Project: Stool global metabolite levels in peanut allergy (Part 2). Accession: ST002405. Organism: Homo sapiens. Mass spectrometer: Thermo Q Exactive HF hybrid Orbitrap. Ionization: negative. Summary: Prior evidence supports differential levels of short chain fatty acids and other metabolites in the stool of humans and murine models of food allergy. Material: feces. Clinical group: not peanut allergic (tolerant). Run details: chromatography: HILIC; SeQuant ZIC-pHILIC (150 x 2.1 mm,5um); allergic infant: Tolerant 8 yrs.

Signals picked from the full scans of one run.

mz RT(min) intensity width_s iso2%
277.1736 3.17 5.0e4 27 -
285.1571 3.20 3.1e5 15 -
212.1416 3.20 2.8e5 26 -
165.0403 3.20 1.9e5 14 -
285.1519 3.20 1.7e5 14 -
495.3331 3.20 1.5e5 28 -
285.1821 3.20 1.4e5 15 -
165.9784 3.20 1.2e5 16 -
389.1314 3.20 1.0e5 12 -
201.1129 3.20 9.6e4 10 -
300.1605 3.20 9.6e4 11 -
178.0830 3.20 9.1e4 10 -
256.1311 3.20 8.8e4 14 -
247.9315 3.20 8.8e4 10 -
225.0694 3.20 6.5e4 25 -
231.0696 3.20 6.3e4 19 -
223.1815 3.22 2.7e5 17 -
200.0961 3.22 2.3e5 14 -
264.1385 3.22 2.1e5 29 -
551.3046 3.22 1.7e5 33 -
187.0884 3.22 1.6e5 15 -
261.1145 3.22 1.5e5 20 -
427.2157 3.22 1.2e5 15 -
293.1402 3.22 9.4e4 21 -
287.1975 3.22 8.9e4 12 -
467.2113 3.22 8.9e4 14 -
214.1020 3.22 6.1e4 11 -
272.1511 3.22 5.9e4 13 -
375.1841 3.22 5.7e4 14 -
395.2439 3.22 5.4e4 37 -
547.2941 3.22 4.7e4 16 -
165.9786 3.26 9.9e4 12 -
414.2323 3.26 9.7e4 18 -
389.4124 3.26 8.3e4 10 -
355.2491 3.26 7.7e4 15 -
310.1194 3.26 5.4e4 9 -
255.6619 3.26 5.1e4 18 -
106.0403 3.29 2.8e5 12 -
232.1010 3.29 2.7e5 11 -
210.1133 3.29 2.1e5 18 -
372.2755 3.29 1.7e5 14 -
431.2105 3.29 1.1e5 21 -
198.0706 3.29 9.9e4 9 -
208.0977 3.29 9.4e4 14 -
191.0712 3.29 9.1e4 9 -
205.6041 3.29 8.8e4 11 -
342.2399 3.29 8.0e4 12 -
156.0663 3.29 7.1e4 14 -
231.1494 3.29 7.0e4 7 -
221.1467 3.29 6.4e4 24 -
132.0559 3.29 5.7e4 14 -
443.3536 3.29 5.5e4 23 -
187.0067 3.31 3.1e5 11 -
391.1475 3.31 2.7e5 13 -
313.1085 3.31 2.4e5 11 -
255.1147 3.31 1.4e5 18 -
367.2125 3.31 1.1e5 36 -
209.0931 3.31 1.1e5 11 -
246.6565 3.31 1.0e5 19 -
300.3477 3.31 8.6e4 11 -
239.0672 3.31 7.3e4 18 -
475.2677 3.31 7.2e4 13 -
433.2962 3.31 6.9e4 24 -
156.0596 3.31 6.3e4 7 -
509.3113 3.31 5.7e4 7 -
96.9687 3.31 5.2e4 16 -
232.0940 3.34 2.7e5 14 -
466.3255 3.34 1.7e5 24 -
479.3022 3.34 1.7e5 16 -
233.6215 3.34 1.6e5 14 -
784.5811 3.34 1.1e5 7 -
296.0719 3.34 1.1e5 13 -
246.1366 3.34 8.1e4 22 -
282.1199 3.34 6.3e4 13 -
399.1849 3.34 6.2e4 21 -
297.1251 3.34 5.1e4 33 -
445.1902 3.37 3.1e5 18 -
142.0993 3.37 2.6e5 13 -
234.0448 3.37 2.6e5 13 -
297.1716 3.37 2.5e5 9 -
369.2281 3.37 2.4e5 26 -
379.2126 3.37 2.2e5 11 -
448.3059 3.37 2.0e5 13 -
467.2421 3.37 1.5e5 13 -
783.5764 3.37 1.4e5 11 -
271.1663 3.37 1.3e5 18 -
301.1557 3.37 1.3e5 11 -
311.1612 3.37 1.1e5 11 -
242.1761 3.37 9.6e4 9 -
333.1452 3.37 8.0e4 6 -
985.6244 3.37 7.6e4 9 -
247.0726 3.37 6.1e4 15 -
283.1550 3.37 6.0e4 19 -
262.6202 3.37 5.9e4 9 -
140.0710 3.37 5.3e4 9 -
246.1548 3.41 3.1e5 30 -
238.1083 3.41 1.8e5 17 -
260.6232 3.41 1.7e5 14 -
403.2493 3.41 1.7e5 16 -
211.0973 3.41 1.7e5 11 -
187.0701 3.41 1.6e5 8 -
151.0871 3.41 1.1e5 8 -
151.0394 3.41 1.1e5 39 -
328.2226 3.41 1.1e5 17 -
171.0957 3.41 1.1e5 11 -
464.3100 3.41 1.0e5 27 -
296.2576 3.41 1.0e5 11 -
401.2541 3.41 9.8e4 16 -
240.1096 3.41 8.5e4 27 -
278.1401 3.41 8.4e4 8 -
278.1036 3.41 8.1e4 13 -
397.2603 3.41 7.8e4 21 -
264.1660 3.41 7.6e4 13 -
553.3383 3.41 7.4e4 28 -
513.3440 3.41 7.1e4 16 -
189.1204 3.41 6.2e4 12 -
317.1142 3.41 4.8e4 13 -
494.1203 3.43 2.9e5 11 -
391.4285 3.43 2.5e5 15 -
265.1195 3.43 2.1e5 9 -
232.1192 3.43 2.0e5 9 -
227.0712 3.43 2.0e5 15 -
257.1508 3.43 1.7e5 13 -
487.3433 3.43 1.6e5 13 -
247.0827 3.43 1.5e5 15 -
301.1449 3.43 1.5e5 10 -
263.6280 3.43 1.4e5 8 -
229.1444 3.43 1.4e5 17 -
180.0803 3.43 1.3e5 11 -
437.2904 3.43 1.3e5 13 -
467.3011 3.43 1.2e5 31 -
254.1524 3.43 1.2e5 34 -
253.1081 3.43 1.2e5 9 -
501.3226 3.43 1.1e5 15 -
449.2905 3.43 1.0e5 28 -
96.9579 3.43 9.4e4 11 -
511.3275 3.43 9.4e4 20 -
273.1823 3.43 8.9e4 11 -
227.0926 3.43 8.6e4 33 -
555.3540 3.43 7.8e4 6 -
86.3691 3.43 7.7e4 13 -
589.3036 3.47 3.2e5 13 -
451.3426 3.47 2.7e5 15 -
234.1740 3.47 2.7e5 13 -
373.0716 3.47 2.6e5 11 -
272.0930 3.47 2.5e5 11 -
194.9883 3.47 2.2e5 8 -
234.1545 3.47 1.7e5 32 -
226.0538 3.47 1.6e5 8 -
234.2640 3.47 1.1e5 9 -
205.1078 3.47 1.0e5 10 -
223.1086 3.47 8.8e4 21 -
212.0924 3.47 8.2e4 13 -
138.0552 3.50 3.0e5 10 -
254.0905 3.50 2.8e5 9 -
481.3173 3.50 2.3e5 17 -
430.2264 3.50 2.3e5 13 -
204.0910 3.50 2.2e5 11 -
143.1071 3.50 2.2e5 13 -
301.2024 3.50 2.1e5 13 -
272.1361 3.50 2.1e5 10 -
211.1336 3.50 2.1e5 13 -
437.3269 3.50 1.9e5 14 -
239.1285 3.50 1.8e5 19 -
314.2085 3.50 1.8e5 11 -
315.1348 3.50 1.6e5 17 -
378.1866 3.50 1.6e5 9 -
461.2901 3.50 1.5e5 8 -
107.0693 3.50 1.5e5 9 -
186.0806 3.50 1.5e5 20 -
409.1904 3.50 1.4e5 10 -
539.3593 3.50 1.4e5 36 -
282.1471 3.50 1.2e5 11 -
223.1337 3.50 9.4e4 24 -
187.0973 3.50 8.5e4 9 -
249.1495 3.50 8.3e4 30 -
413.2549 3.50 7.0e4 9 -
303.2174 3.53 3.2e5 8 -
233.1473 3.53 3.0e5 21 -
335.1613 3.53 2.9e5 10 -
159.0593 3.53 2.8e5 12 -
243.1235 3.53 2.6e5 6 -
267.1235 3.53 2.6e5 12 -
385.2230 3.53 2.5e5 14 -
256.1675 3.53 2.5e5 24 -
301.1373 3.53 2.5e5 10 -
341.1967 3.53 2.4e5 12 -
421.2592 3.53 2.4e5 12 -
183.1023 3.53 2.3e5 8 -
264.1241 3.53 2.2e5 8 -
271.1285 3.53 2.0e5 15 -
283.1305 3.53 2.0e5 10 -
198.1259 3.53 2.0e5 8 -
387.2387 3.53 2.0e5 17 -
176.1123 3.53 2.0e5 10 -
203.1285 3.53 2.0e5 13 -
253.1445 3.53 2.0e5 8 -
113.2701 3.53 1.8e5 10 -
397.1685 3.53 1.8e5 8 -
261.1283 3.53 1.7e5 10 -
